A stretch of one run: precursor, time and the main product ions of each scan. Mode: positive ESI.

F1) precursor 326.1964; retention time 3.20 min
# ≤ 10 %
144.0986; 163.0103; 165.0877; 166.0930; 184.1024; 231.1118; 247.1402; 251.1720; 268.1249; 274.1000; 277.0200; 279.1095; 279.1643; 285.1508
# 10–50 %
85.0227; 183.0988; 267.1223
# > 50 %
326.1974

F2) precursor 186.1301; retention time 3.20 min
# ≤ 10 %
79.0161; 99.0598; 115.1043; 143.9610; 144.9906; 147.0848; 156.9600; 165.0081; 170.0489; 181.0083; 183.0151
# 10–50 %
107.0479; 127.0873; 145.1003; 164.1149; 181.1235; 186.1265
# > 50 %
163.1126

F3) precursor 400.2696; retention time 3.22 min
# ≤ 10 %
109.0961; 161.1323; 163.0725; 179.0189; 179.1392; 207.1077; 221.1415; 285.9758; 327.1836; 335.9753; 338.1074; 370.0360; 380.2371; 398.2903
# 10–50 %
377.0050; 386.4091; 398.2575
# > 50 %
400.2696

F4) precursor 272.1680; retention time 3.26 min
# ≤ 10 %
83.0083; 83.0792; 119.0829; 121.0960; 171.0567; 196.9986; 197.1120; 255.2134
# 10–50 %
109.0973; 115.0495; 135.1129; 145.0283; 159.1136; 195.1384; 253.2207; 256.1412; 260.1136
# > 50 %
255.1413

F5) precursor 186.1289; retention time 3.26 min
# ≤ 10 %
79.0155; 84.0750; 89.0368; 97.0205; 117.9396; 121.0643; 125.9800; 140.0892; 149.0081; 172.9474; 173.0884; 181.9416
# 10–50 %
127.0899; 145.1042; 163.0006; 186.1284
# > 50 %
163.1114; 181.1246

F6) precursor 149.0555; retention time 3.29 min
# ≤ 10 %
106.0313
# 10–50 %
105.0285; 131.9980
# > 50 %
149.0568

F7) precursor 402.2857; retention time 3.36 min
# ≤ 10 %
107.1033; 136.0600; 165.1165; 177.1533; 201.1770; 215.1764; 225.1871; 228.9352; 241.1928; 250.0100; 261.8841; 265.0938; 321.1655; 353.1751; 378.9344; 400.3007
# 10–50 %
400.3387
# > 50 %
402.2841

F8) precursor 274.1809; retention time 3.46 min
# ≤ 10 %
97.0831; 135.1127; 156.9413; 162.1308; 173.1286; 217.1592
# 10–50 %
81.0635; 121.0975; 123.0762; 133.0998; 161.1284; 179.1400; 229.1259; 255.2082; 258.1589; 274.1817
# > 50 %
137.1285; 257.1552

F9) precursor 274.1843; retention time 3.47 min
# ≤ 10 %
124.1189; 180.1408; 247.0865
# 10–50 %
81.0666; 95.0820; 119.0802; 121.0988; 137.0925; 138.1328; 161.1291; 173.1323; 197.1522; 255.2114; 258.1595; 274.1823
# > 50 %
137.1280; 179.1423; 257.1575

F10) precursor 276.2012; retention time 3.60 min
# ≤ 10 %
83.0733; 129.0862; 143.1045; 157.1582; 182.1555; 191.0794; 199.1741; 217.1787; 236.9438; 246.1556; 261.1690; 265.1161; 274.2666
# 10–50 %
163.1468; 181.1610; 194.8664; 260.1750
# > 50 %
259.1700

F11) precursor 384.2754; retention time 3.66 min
# ≤ 10 %
107.0737; 109.0982; 121.0959; 129.0616; 144.9842; 145.0444; 163.1683; 202.1064; 205.1568; 223.0924; 224.0595; 264.9348; 325.2068; 338.0797; 347.9823
# 10–50 %
81.0628; 181.1591
# > 50 %
384.2766

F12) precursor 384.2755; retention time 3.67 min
# ≤ 10 %
95.0788; 133.0984; 139.0612; 153.1258; 163.1150; 164.1456; 181.1556; 213.0701; 232.1274; 294.0485; 296.9889; 297.0166; 323.1227; 328.0384; 345.0474; 361.0366; 364.8691
# > 50 %
384.2738

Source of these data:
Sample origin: Homo sapiens
Instrument: maXis
Study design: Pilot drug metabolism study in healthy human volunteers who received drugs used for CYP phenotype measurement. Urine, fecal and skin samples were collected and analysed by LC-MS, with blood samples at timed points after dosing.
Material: urine
Clinical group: healthy
Title: DrugMetabolism
Repository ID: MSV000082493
